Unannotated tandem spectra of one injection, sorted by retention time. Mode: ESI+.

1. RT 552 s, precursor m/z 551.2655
{551.2654, 100}, {549.4708, 5}, {549.2591, 6}, {548.4619, 16}, {533.3201, 5}, {524.2657, 4}, {523.2703, 14}, {463.2105, 6}, {435.2216, 8}, {267.0623, 5}, {219.1763, 5}, {155.0130, 5}, {132.0741, 5}, {131.0701, 24}

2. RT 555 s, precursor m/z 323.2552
{323.2533, 100}, {321.1363, 10}, {292.2649, 44}, {291.1718, 12}, {286.0281, 11}, {279.1754, 12}, {279.0862, 9}, {265.1791, 9}, {265.0768, 9}, {245.1075, 11}, {178.1646, 9}, {173.0346, 14}, {162.0578, 19}, {81.0709, 10}

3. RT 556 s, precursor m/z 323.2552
{323.2563, 100}, {321.2470, 8}, {310.1049, 5}, {292.2704, 18}, {279.2657, 7}, {258.1519, 7}, {255.0182, 7}, {247.0243, 5}, {189.1223, 6}, {180.9597, 5}, {170.0361, 8}, {160.0011, 6}, {149.0231, 5}, {141.0006, 6}

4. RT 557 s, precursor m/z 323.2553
{323.2547, 100}, {321.2397, 9}, {306.3245, 9}, {298.8865, 8}, {294.0340, 8}, {293.2846, 9}, {293.2663, 7}, {292.2658, 38}, {256.2618, 8}, {199.0620, 7}, {190.1264, 7}, {145.0716, 7}, {133.0625, 7}, {110.0620, 7}

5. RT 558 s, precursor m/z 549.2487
{549.2499, 100}, {547.4182, 4}, {533.3198, 5}, {522.2617, 3}, {521.2598, 8}, {493.2589, 3}, {490.2333, 7}, {462.2404, 4}, {461.2323, 5}, {448.2163, 3}, {447.2103, 3}, {270.2792, 4}, {219.1740, 3}, {131.0694, 14}

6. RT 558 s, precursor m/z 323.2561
{321.2345, 14}, {321.1749, 10}, {321.1302, 11}, {317.1962, 22}, {306.0562, 11}, {299.1918, 19}, {293.2646, 13}, {293.0048, 10}, {292.3491, 11}, {292.2626, 100}, {290.0294, 14}, {280.2194, 13}, {85.0301, 10}, {81.0722, 19}

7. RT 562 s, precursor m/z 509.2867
{509.2878, 100}, {507.4397, 4}, {507.3119, 6}, {506.3409, 7}, {485.2805, 5}, {480.2487, 6}, {467.3494, 4}, {465.2829, 4}, {465.2477, 3}, {369.3488, 6}, {265.2111, 4}, {190.9728, 3}, {147.1160, 3}, {142.0259, 23}

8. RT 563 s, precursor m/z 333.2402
{333.2378, 100}, {331.1823, 4}, {325.2252, 4}, {317.2020, 4}, {311.1567, 4}, {300.2322, 10}, {297.2541, 5}, {281.2163, 4}, {265.1358, 4}, {232.1258, 4}, {223.1572, 4}, {188.1330, 4}, {188.1139, 3}, {175.1086, 4}

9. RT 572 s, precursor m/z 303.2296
{303.2316, 100}, {301.2831, 11}, {300.1938, 6}, {273.1330, 8}, {270.9711, 6}, {244.1895, 7}, {232.1403, 6}, {180.1035, 9}, {147.0371, 6}, {131.0707, 7}, {123.1255, 6}, {95.0876, 8}, {92.0592, 9}, {81.0660, 6}

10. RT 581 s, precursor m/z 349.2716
{349.2745, 100}, {337.2055, 8}, {330.1826, 8}, {318.1653, 7}, {309.2372, 8}, {305.0174, 8}, {297.2745, 7}, {237.1689, 11}, {184.9759, 8}, {163.1381, 8}, {148.8092, 9}, {145.0879, 7}, {133.0984, 10}, {89.0587, 7}

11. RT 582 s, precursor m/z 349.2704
{349.2755, 100}, {347.3026, 13}, {294.2083, 6}, {290.1182, 6}, {272.0537, 10}, {261.2193, 5}, {247.1020, 7}, {205.1944, 5}, {204.9786, 11}, {193.1514, 8}, {192.1274, 12}, {148.1266, 7}, {111.1128, 5}

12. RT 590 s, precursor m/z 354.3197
{354.3181, 100}, {344.2838, 11}, {333.3081, 11}, {332.3194, 15}, {331.3072, 40}, {291.1292, 10}, {278.0439, 12}, {212.1404, 11}, {184.0816, 14}, {135.0803, 16}, {134.1054, 9}, {126.0907, 9}, {126.0648, 15}, {85.0868, 10}

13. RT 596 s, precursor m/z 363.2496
{363.2523, 100}, {354.1259, 4}, {351.2763, 14}, {343.7463, 4}, {343.2711, 4}, {343.2480, 5}, {315.2332, 4}, {232.1260, 6}, {225.0919, 4}, {219.0290, 4}, {161.0930, 4}, {137.0636, 4}, {97.1076, 6}, {82.0760, 5}

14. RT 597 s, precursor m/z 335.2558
{335.2562, 100}, {333.2813, 1}, {232.1350, 1}, {223.1485, 2}, {214.1423, 2}, {213.0087, 1}, {205.1366, 3}, {204.1368, 5}, {195.1360, 3}, {186.1274, 3}, {169.9794, 1}, {167.1206, 2}, {158.1134, 1}, {121.0927, 1}

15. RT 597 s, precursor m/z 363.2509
{363.2509, 100}, {351.2796, 8}, {345.7559, 7}, {344.7441, 6}, {344.2477, 6}, {342.2653, 6}, {334.3076, 5}, {330.2515, 5}, {320.2603, 6}, {259.2373, 6}, {223.0168, 7}, {219.0112, 7}, {195.1304, 18}, {111.1151, 7}

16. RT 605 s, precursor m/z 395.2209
{374.2093, 45}, {373.2133, 30}, {372.2109, 47}, {367.1933, 100}, {349.1949, 55}, {331.1715, 25}, {316.1672, 22}, {311.2749, 25}, {199.0300, 29}, {191.0047, 23}, {189.0077, 53}, {177.0040, 24}, {174.9861, 25}, {109.0674, 23}

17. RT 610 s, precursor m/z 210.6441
{208.1399, 12}, {199.1356, 100}, {199.0920, 6}, {192.1017, 6}, {191.1344, 7}, {190.1307, 21}, {189.1360, 10}, {183.1352, 19}, {180.1286, 7}, {172.1312, 8}, {165.1263, 7}, {131.0066, 7}, {116.1152, 6}, {112.9898, 12}

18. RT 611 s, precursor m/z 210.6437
{208.1492, 14}, {200.1491, 10}, {199.1381, 100}, {198.9776, 9}, {198.1318, 9}, {182.1224, 11}, {180.1308, 28}, {174.1191, 10}, {171.1221, 11}, {171.1074, 11}, {165.1240, 27}, {149.0148, 13}, {113.9960, 10}, {95.0830, 10}

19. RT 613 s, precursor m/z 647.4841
{647.4869, 100}, {645.4620, 7}, {645.4137, 4}, {644.4503, 4}, {603.4605, 4}, {552.5297, 4}, {363.2879, 22}, {340.2215, 4}, {339.2550, 4}, {339.2174, 6}, {338.2393, 10}, {337.2343, 60}, {333.2362, 7}, {161.1342, 5}

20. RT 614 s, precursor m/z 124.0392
{124.0395, 100}, {80.0489, 3}

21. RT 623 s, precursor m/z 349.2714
{349.2699, 100}, {347.1781, 9}, {331.3099, 15}, {326.9252, 9}, {265.1340, 8}, {247.9185, 13}, {224.0706, 9}, {184.0730, 8}, {181.9876, 8}, {121.0997, 14}, {85.1034, 10}, {83.0858, 13}, {81.0712, 13}

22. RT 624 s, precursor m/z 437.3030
{437.3041, 32}, {435.3262, 12}, {435.2960, 13}, {345.2651, 8}, {339.2173, 17}, {325.2889, 12}, {323.1807, 10}, {201.1633, 8}, {181.2040, 12}, {169.0248, 100}, {139.0178, 15}, {131.0101, 17}, {112.9936, 21}, {112.1239, 11}

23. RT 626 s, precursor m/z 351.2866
{351.2848, 100}, {349.2814, 10}, {349.2695, 12}, {345.2328, 8}, {331.3039, 22}, {322.2232, 12}, {312.3264, 8}, {271.2419, 9}, {215.1770, 8}, {163.1074, 7}, {163.0514, 8}, {151.0966, 10}, {89.0613, 12}, {84.0465, 9}

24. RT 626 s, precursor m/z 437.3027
{437.3001, 18}, {396.0070, 9}, {390.1689, 8}, {372.1976, 6}, {339.3093, 6}, {331.2602, 7}, {325.3120, 8}, {250.2618, 7}, {187.0315, 6}, {169.0255, 100}, {149.0969, 8}, {131.0114, 7}, {115.0106, 8}, {112.9977, 12}

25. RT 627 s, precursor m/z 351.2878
{351.2842, 100}, {349.2691, 8}, {333.2086, 10}, {331.3016, 20}, {321.2389, 7}, {295.2829, 12}, {280.9149, 7}, {259.9132, 8}, {251.0453, 7}, {212.1476, 7}, {149.0167, 8}, {143.0820, 7}, {117.0736, 11}, {113.0781, 8}

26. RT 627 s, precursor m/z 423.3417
{423.3443, 100}, {421.2419, 12}, {417.1747, 8}, {409.7110, 9}, {385.2252, 10}, {348.2799, 11}, {238.1900, 9}, {210.0886, 9}, {184.0688, 9}, {183.1739, 8}, {145.0461, 10}, {135.1178, 12}, {134.0912, 8}, {110.1040, 10}

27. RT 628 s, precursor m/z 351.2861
{351.2861, 100}, {349.1714, 9}, {349.1324, 7}, {331.3072, 19}, {326.1563, 5}, {305.1383, 5}, {295.2831, 5}, {291.2469, 5}, {283.2455, 5}, {195.2116, 5}, {184.0742, 6}, {157.1221, 6}, {131.0905, 6}, {99.0616, 5}

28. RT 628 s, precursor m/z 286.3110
{286.3116, 100}, {281.9047, 11}, {279.8943, 10}, {261.8939, 23}, {249.0686, 21}, {239.8503, 10}, {234.8891, 10}, {233.8804, 10}, {228.9866, 11}, {228.8955, 14}, {130.0983, 14}, {124.0860, 10}, {116.9717, 15}, {95.0861, 13}

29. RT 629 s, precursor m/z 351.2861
{351.2859, 100}, {349.7726, 13}, {349.3259, 12}, {349.2888, 8}, {343.7913, 7}, {341.2490, 9}, {331.3029, 18}, {315.1633, 7}, {303.1748, 7}, {263.1769, 8}, {215.8895, 8}, {207.2167, 11}, {167.0679, 7}, {137.0627, 13}

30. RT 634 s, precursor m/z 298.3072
{258.2804, 3}, {257.2664, 14}, {256.2644, 100}, {84.0819, 2}

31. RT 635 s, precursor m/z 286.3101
{286.3076, 100}, {284.2921, 17}, {279.9228, 8}, {279.8958, 11}, {265.1102, 11}, {261.9017, 17}, {236.9019, 8}, {235.9105, 11}, {227.9433, 11}, {221.8655, 11}, {186.9648, 10}, {130.0808, 11}, {112.9718, 8}, {112.1136, 9}

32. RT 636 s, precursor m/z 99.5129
{97.0113, 100}, {88.0054, 26}, {79.0011, 21}

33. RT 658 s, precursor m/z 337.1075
{337.1060, 100}, {335.3107, 22}, {335.2248, 16}, {319.2552, 17}, {304.2202, 17}, {295.1160, 11}, {279.1106, 11}, {206.0265, 11}, {191.1534, 11}, {179.1441, 15}, {153.1270, 12}, {123.1198, 13}, {109.1033, 22}, {82.0179, 9}

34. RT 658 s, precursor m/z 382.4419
{382.4404, 100}, {368.7911, 11}, {366.3792, 13}, {365.3140, 9}, {359.0992, 9}, {349.9738, 11}, {338.3439, 10}, {335.2563, 10}, {218.1594, 11}, {217.1916, 8}, {209.1544, 12}, {138.1441, 8}, {133.0202, 9}, {80.9489, 8}

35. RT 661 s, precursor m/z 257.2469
{257.2468, 100}, {255.2529, 3}, {235.8977, 3}, {220.2017, 3}, {216.9009, 4}, {201.1840, 3}, {165.1269, 3}, {152.9495, 3}, {131.1051, 5}, {126.9697, 3}, {123.1166, 4}, {109.1044, 3}, {84.0804, 5}, {79.0037, 3}

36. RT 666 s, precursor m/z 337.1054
{337.1030, 39}, {306.8745, 7}, {298.3112, 100}, {295.2607, 6}, {263.2359, 12}, {238.0717, 6}, {225.1900, 6}, {225.0067, 5}, {170.9747, 5}, {149.1159, 5}, {137.8489, 7}, {123.1189, 8}, {119.0622, 6}, {85.0651, 8}

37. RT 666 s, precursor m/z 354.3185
{354.3221, 100}, {348.8590, 12}, {331.3070, 39}, {330.8148, 11}, {323.2336, 11}, {313.3002, 10}, {312.3264, 16}, {173.9810, 14}, {147.0874, 18}, {139.0973, 10}, {136.9349, 10}, {132.9879, 10}, {117.0713, 10}, {95.0832, 10}

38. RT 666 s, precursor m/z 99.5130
{99.5155, 27}, {97.0102, 100}

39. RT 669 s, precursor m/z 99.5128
{97.0100, 100}, {96.5076, 38}, {88.0059, 50}

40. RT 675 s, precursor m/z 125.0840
{115.9630, 38}, {84.9369, 100}, {81.0483, 56}

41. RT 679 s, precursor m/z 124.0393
{124.0387, 100}, {116.9735, 4}

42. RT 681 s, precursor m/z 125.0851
{117.9773, 100}, {116.9674, 74}, {96.0455, 87}

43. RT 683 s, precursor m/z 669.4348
{669.4316, 100}, {667.4662, 16}, {667.3770, 4}, {666.9528, 17}, {625.8715, 4}, {608.8734, 3}, {523.7339, 4}, {511.3416, 3}, {357.2632, 4}, {281.1194, 3}, {203.1261, 3}, {175.1311, 4}, {137.1337, 3}, {87.0454, 21}

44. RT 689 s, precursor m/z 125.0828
{125.0846, 100}, {116.9744, 14}, {115.9674, 17}, {83.0864, 15}

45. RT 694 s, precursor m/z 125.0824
{117.9669, 19}, {116.9662, 27}, {115.9632, 100}

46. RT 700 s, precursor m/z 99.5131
{99.5239, 93}, {99.5045, 97}, {98.5071, 100}

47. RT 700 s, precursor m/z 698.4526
{698.4537, 100}, {696.4764, 20}, {695.9786, 14}, {695.9088, 3}, {695.4818, 2}, {695.0284, 3}, {694.5557, 3}, {675.9528, 3}, {675.4384, 5}, {554.5413, 5}, {415.2838, 2}, {415.2383, 2}, {203.1285, 3}, {87.0458, 12}

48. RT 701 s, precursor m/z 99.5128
{99.5127, 100}, {97.0109, 52}, {88.0054, 86}, {85.8357, 23}, {80.4977, 42}, {79.0021, 44}

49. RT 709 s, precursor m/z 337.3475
{337.3466, 100}, {335.2181, 4}, {335.1868, 3}, {319.2054, 4}, {318.7336, 5}, {281.0711, 5}, {200.8526, 5}, {161.1341, 4}, {155.0078, 5}, {115.0742, 4}

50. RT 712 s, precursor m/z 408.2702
{408.2694, 9}, {397.2617, 9}, {396.7625, 16}, {390.2582, 5}, {389.7566, 9}, {389.2546, 15}, {388.7528, 36}, {388.2538, 33}, {388.1982, 6}, {387.7575, 100}, {200.0208, 6}, {183.9997, 5}, {158.0132, 5}, {127.0410, 6}

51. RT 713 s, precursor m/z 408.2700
{398.2346, 9}, {397.7592, 18}, {397.2547, 15}, {396.7587, 35}, {390.2534, 8}, {389.7522, 9}, {389.2606, 10}, {388.7527, 15}, {388.2599, 35}, {387.7566, 100}, {266.2803, 9}, {214.0358, 8}, {202.0380, 8}, {189.9989, 8}

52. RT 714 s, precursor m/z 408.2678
{406.3303, 10}, {398.2594, 7}, {397.7575, 11}, {396.7607, 17}, {390.7379, 8}, {389.7509, 12}, {389.2579, 12}, {388.7553, 53}, {388.6922, 7}, {388.4792, 6}, {388.2579, 50}, {387.7589, 100}, {387.7042, 9}, {379.2478, 9}

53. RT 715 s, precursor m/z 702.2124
{698.9566, 64}, {698.4517, 32}, {446.1193, 40}, {445.1177, 74}, {429.0896, 42}, {373.0999, 31}, {372.1026, 31}, {371.1034, 100}, {359.0291, 45}, {356.0655, 25}, {355.0672, 64}, {299.0614, 41}, {285.0095, 33}, {223.0631, 46}

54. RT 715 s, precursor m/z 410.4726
{410.4778, 100}, {394.7466, 7}, {389.7569, 9}, {389.2621, 4}, {388.7564, 11}, {388.2498, 4}, {387.7534, 13}, {272.1331, 5}, {254.2491, 4}, {243.2693, 4}, {214.0481, 4}, {184.0742, 4}, {175.0187, 4}, {140.9590, 6}

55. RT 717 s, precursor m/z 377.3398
{377.3408, 100}, {375.3136, 8}, {375.2028, 5}, {357.1667, 7}, {355.0659, 7}, {353.2294, 8}, {323.2829, 11}, {319.1550, 9}, {260.1505, 10}, {256.8835, 5}, {220.0282, 5}, {181.9139, 5}, {153.1089, 7}, {122.0780, 5}

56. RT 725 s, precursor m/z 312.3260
{312.3232, 100}, {310.3064, 18}, {276.2003, 7}, {266.2538, 9}, {252.2645, 6}, {184.0325, 9}, {175.0364, 5}, {167.0984, 7}, {156.1866, 10}, {155.1085, 7}, {130.0948, 5}, {116.9684, 12}, {111.1133, 9}, {98.0867, 7}

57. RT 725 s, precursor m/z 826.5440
{826.5489, 67}, {824.5687, 13}, {823.6586, 11}, {823.5547, 11}, {823.0206, 10}, {822.4540, 8}, {566.5466, 11}, {550.5386, 9}, {524.4710, 31}, {523.4732, 100}, {304.0815, 11}, {220.0411, 14}, {184.0793, 9}, {151.1489, 9}

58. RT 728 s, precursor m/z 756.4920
{756.4931, 100}, {754.5734, 14}, {754.5179, 18}, {754.0167, 20}, {753.9438, 2}, {753.5164, 6}, {753.3992, 2}, {752.5625, 2}, {734.4885, 2}, {733.9938, 6}, {733.4933, 9}, {531.3107, 2}, {337.0927, 3}, {87.0448, 11}

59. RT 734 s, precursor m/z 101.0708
{101.0714, 100}, {83.0828, 8}

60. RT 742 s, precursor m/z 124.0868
{124.0867, 100}, {83.9544, 2}

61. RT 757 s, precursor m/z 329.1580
{329.1596, 100}, {311.3139, 9}, {308.8350, 10}, {307.9659, 12}, {287.2982, 10}, {287.1251, 13}, {280.9116, 13}, {263.8870, 18}, {218.1547, 13}, {187.0139, 8}, {158.9684, 12}, {150.0296, 9}, {121.1053, 13}, {119.0865, 20}

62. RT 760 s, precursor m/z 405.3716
{405.3690, 100}, {403.3578, 3}, {403.2306, 4}, {361.3313, 4}, {357.7410, 4}, {328.0867, 3}, {307.1818, 4}, {200.0234, 3}, {186.9180, 5}, {184.0733, 4}, {137.0580, 4}, {111.1198, 5}, {111.0442, 9}, {85.1020, 3}

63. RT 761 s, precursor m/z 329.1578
{329.1562, 100}, {311.2990, 10}, {310.3140, 15}, {301.1587, 8}, {286.3209, 14}, {284.1486, 8}, {282.2833, 9}, {242.0883, 15}, {233.9015, 9}, {160.0098, 9}, {140.9863, 8}, {117.9617, 8}, {117.0576, 12}, {97.0945, 8}

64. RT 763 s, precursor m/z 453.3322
{453.3342, 100}, {436.3127, 2}, {436.1489, 1}, {386.1321, 2}, {280.3096, 2}, {226.2269, 1}, {205.0456, 9}, {188.0413, 11}, {187.0353, 62}, {157.0187, 2}, {127.1131, 1}, {119.0070, 2}, {109.0997, 1}, {90.9800, 2}

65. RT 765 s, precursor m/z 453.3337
{453.3344, 100}, {451.3236, 1}, {451.2344, 2}, {451.1916, 2}, {378.1425, 1}, {262.8961, 1}, {205.0546, 1}, {187.0361, 37}, {134.9822, 1}, {128.0696, 2}, {105.9970, 1}, {97.1021, 1}, {91.0383, 1}, {84.0457, 1}

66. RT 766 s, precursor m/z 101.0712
{101.0713, 100}, {98.0033, 7}

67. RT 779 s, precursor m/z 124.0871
{124.0870, 100}, {84.0448, 2}

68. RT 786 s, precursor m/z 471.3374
{471.3387, 100}, {469.5060, 5}, {469.2502, 5}, {469.2175, 3}, {430.9728, 4}, {393.8675, 3}, {384.0280, 4}, {337.2471, 4}, {214.0761, 3}, {135.0009, 4}, {122.0954, 3}, {104.9901, 13}, {104.9737, 3}, {97.0996, 4}

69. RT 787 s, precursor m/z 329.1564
{329.1568, 100}, {327.1763, 13}, {304.9165, 10}, {282.9052, 8}, {281.8930, 7}, {280.8993, 8}, {263.8859, 15}, {230.8896, 11}, {224.0998, 12}, {203.8889, 8}, {192.0334, 8}, {191.9073, 14}, {158.9657, 13}, {149.0673, 9}

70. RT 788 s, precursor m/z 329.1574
{329.1562, 100}, {327.1503, 11}, {286.9009, 12}, {285.2197, 9}, {281.9016, 20}, {263.9113, 11}, {253.8921, 8}, {250.1506, 8}, {245.8822, 9}, {233.8932, 9}, {191.0124, 8}, {161.1352, 9}, {117.0547, 11}, {98.9875, 8}

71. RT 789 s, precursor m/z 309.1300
{309.1289, 100}, {307.2433, 11}, {307.1992, 19}, {281.0980, 9}, {274.2502, 9}, {262.8711, 11}, {225.9050, 12}, {195.1205, 12}, {174.0278, 13}, {172.9703, 10}, {170.0957, 10}, {169.9843, 16}, {90.9782, 10}, {83.0847, 9}

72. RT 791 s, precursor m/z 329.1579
{329.1544, 100}, {327.2662, 9}, {327.1777, 12}, {317.1942, 10}, {284.1398, 8}, {282.9185, 13}, {281.9017, 14}, {258.8811, 15}, {213.0691, 9}, {211.1536, 10}, {208.0980, 15}, {203.0731, 9}, {162.9062, 12}, {90.9798, 10}

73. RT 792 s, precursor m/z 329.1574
{329.1555, 100}, {327.1236, 8}, {311.2218, 10}, {289.8751, 13}, {286.9142, 14}, {285.2790, 8}, {263.8938, 21}, {259.8971, 9}, {238.1097, 10}, {237.9103, 10}, {213.1534, 8}, {190.8883, 10}, {158.9641, 20}, {85.1030, 9}

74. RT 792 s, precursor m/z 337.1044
{337.1031, 100}, {335.2138, 18}, {335.1665, 9}, {329.0677, 7}, {296.1532, 10}, {262.1360, 12}, {253.1649, 12}, {252.8772, 7}, {248.0173, 10}, {223.1283, 11}, {187.0064, 14}, {152.0088, 6}, {150.1302, 8}, {99.0411, 13}

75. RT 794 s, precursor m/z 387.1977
{387.1989, 100}, {385.2497, 50}, {347.2296, 8}, {341.1947, 11}, {339.3393, 7}, {327.1937, 8}, {310.3105, 7}, {277.2197, 7}, {217.0660, 7}, {149.0659, 9}, {109.1042, 8}, {101.0696, 7}, {82.9454, 9}, {80.9499, 8}

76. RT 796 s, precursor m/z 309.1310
{309.1288, 100}, {307.3747, 9}, {307.1904, 13}, {230.0174, 5}, {228.1598, 9}, {222.0818, 7}, {155.1099, 10}, {142.0874, 9}, {125.0932, 11}, {82.9428, 14}

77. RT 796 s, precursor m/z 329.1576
{329.1579, 100}, {291.1966, 16}, {291.1190, 23}, {286.3095, 10}, {283.9001, 10}, {281.9025, 17}, {270.9151, 13}, {263.8846, 14}, {261.8900, 12}, {235.8952, 10}, {219.8917, 15}, {190.8986, 10}, {189.1285, 10}, {91.0508, 15}

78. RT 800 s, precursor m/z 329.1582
{329.1612, 100}, {326.8979, 7}, {313.2652, 6}, {286.9099, 6}, {283.1646, 6}, {263.8903, 24}, {235.8987, 6}, {229.0537, 9}, {195.8709, 7}, {177.0798, 6}, {158.9660, 8}, {117.9584, 6}, {116.9853, 6}, {85.1006, 8}

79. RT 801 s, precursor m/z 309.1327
{309.1297, 100}, {307.2091, 8}, {307.1725, 6}, {268.3010, 7}, {263.1623, 7}, {250.1227, 6}, {246.0825, 7}, {240.2637, 10}, {215.0890, 7}, {181.1012, 7}, {162.9100, 7}, {146.0990, 8}, {137.1192, 7}, {82.9482, 10}

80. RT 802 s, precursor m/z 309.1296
{309.1339, 100}, {307.1986, 10}, {307.1560, 9}, {307.0675, 8}, {279.1021, 6}, {248.0768, 10}, {247.1465, 7}, {227.0839, 7}, {208.0770, 6}, {197.0529, 11}, {188.0748, 8}, {177.0733, 8}, {158.9960, 9}, {138.9124, 15}

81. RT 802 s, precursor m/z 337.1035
{337.1049, 100}, {335.1894, 9}, {319.2570, 7}, {264.2668, 9}, {253.0740, 7}, {236.1419, 8}, {224.1559, 8}, {197.0646, 13}, {196.1663, 11}, {176.0037, 12}, {163.0660, 10}, {131.0870, 9}, {123.0445, 15}, {95.0844, 7}

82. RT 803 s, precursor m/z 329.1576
{329.1565, 100}, {327.1735, 8}, {286.3081, 8}, {263.8690, 12}, {262.8700, 8}, {253.9110, 17}, {252.8980, 8}, {232.8837, 11}, {227.0923, 9}, {212.0282, 8}, {194.8454, 9}, {95.0141, 8}, {90.9759, 8}, {81.0744, 10}

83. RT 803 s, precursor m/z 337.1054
{337.1042, 100}, {335.2611, 13}, {335.2320, 8}, {335.2071, 13}, {212.1592, 12}, {201.0030, 6}, {195.0021, 18}, {191.9039, 11}, {179.0851, 9}, {165.0230, 7}, {149.1364, 7}, {146.1001, 8}, {141.1663, 8}, {87.0432, 10}

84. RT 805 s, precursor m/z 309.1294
{309.1309, 100}, {307.2044, 8}, {307.1418, 5}, {284.9946, 6}, {270.2899, 11}, {233.8848, 12}, {223.1516, 11}, {222.1830, 7}, {201.0626, 5}, {169.0462, 11}, {155.1164, 12}, {153.1272, 9}, {142.0850, 5}, {124.0702, 7}

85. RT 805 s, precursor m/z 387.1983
{387.1985, 100}, {385.2584, 46}, {385.2141, 9}, {385.0446, 7}, {369.2654, 6}, {304.9756, 6}, {283.1450, 11}, {235.2886, 8}, {229.1599, 7}, {225.0912, 6}, {205.1051, 6}, {132.1004, 6}, {85.0273, 8}, {80.9499, 6}

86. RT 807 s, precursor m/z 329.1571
{329.1576, 100}, {327.1830, 10}, {327.0598, 11}, {314.2832, 9}, {284.1659, 13}, {283.1502, 33}, {282.9038, 9}, {281.9036, 8}, {264.8815, 8}, {263.8881, 18}, {259.8867, 9}, {253.8943, 10}, {221.8682, 8}, {184.8951, 12}

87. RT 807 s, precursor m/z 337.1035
{337.1026, 100}, {335.2234, 6}, {335.1437, 10}, {329.9745, 8}, {317.0129, 10}, {296.1417, 7}, {291.1887, 7}, {287.8777, 13}, {205.0102, 8}, {169.0480, 10}, {157.0027, 14}, {99.0787, 10}, {98.1044, 10}, {83.0857, 8}

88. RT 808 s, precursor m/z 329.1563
{329.1560, 100}, {293.2473, 6}, {286.3179, 7}, {285.9154, 8}, {283.2665, 7}, {282.0343, 11}, {263.8766, 8}, {261.8937, 9}, {227.0188, 6}, {226.8609, 7}, {219.8914, 7}, {210.9750, 6}, {135.9700, 7}, {90.9753, 8}

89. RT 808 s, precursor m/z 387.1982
{387.1974, 100}, {385.3822, 5}, {385.2997, 16}, {385.2570, 33}, {385.2077, 16}, {385.0855, 5}, {375.1953, 8}, {342.1972, 4}, {341.1966, 11}, {305.3249, 8}, {285.0749, 7}, {179.1075, 4}, {173.0170, 6}, {130.0974, 8}

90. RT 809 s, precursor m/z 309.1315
{309.1319, 100}, {289.2737, 6}, {265.1434, 5}, {242.8377, 4}, {239.1415, 7}, {228.0903, 7}, {226.2195, 7}, {213.0064, 6}, {197.9046, 7}, {185.1906, 5}, {169.0896, 7}, {152.0496, 7}, {124.1127, 9}, {87.0453, 11}

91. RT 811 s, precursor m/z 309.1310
{309.1316, 100}, {307.1890, 16}, {307.1435, 10}, {294.2230, 8}, {287.7039, 11}, {271.0949, 5}, {270.2765, 10}, {266.9332, 6}, {209.1149, 10}, {167.9648, 8}, {127.0742, 8}

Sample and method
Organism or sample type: Mus musculus
Acquired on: maXis
Study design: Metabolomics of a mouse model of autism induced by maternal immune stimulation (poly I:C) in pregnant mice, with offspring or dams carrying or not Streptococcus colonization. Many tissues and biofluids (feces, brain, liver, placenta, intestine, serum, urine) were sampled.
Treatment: poly I:C, Streptococcus
Material: cecum
Study: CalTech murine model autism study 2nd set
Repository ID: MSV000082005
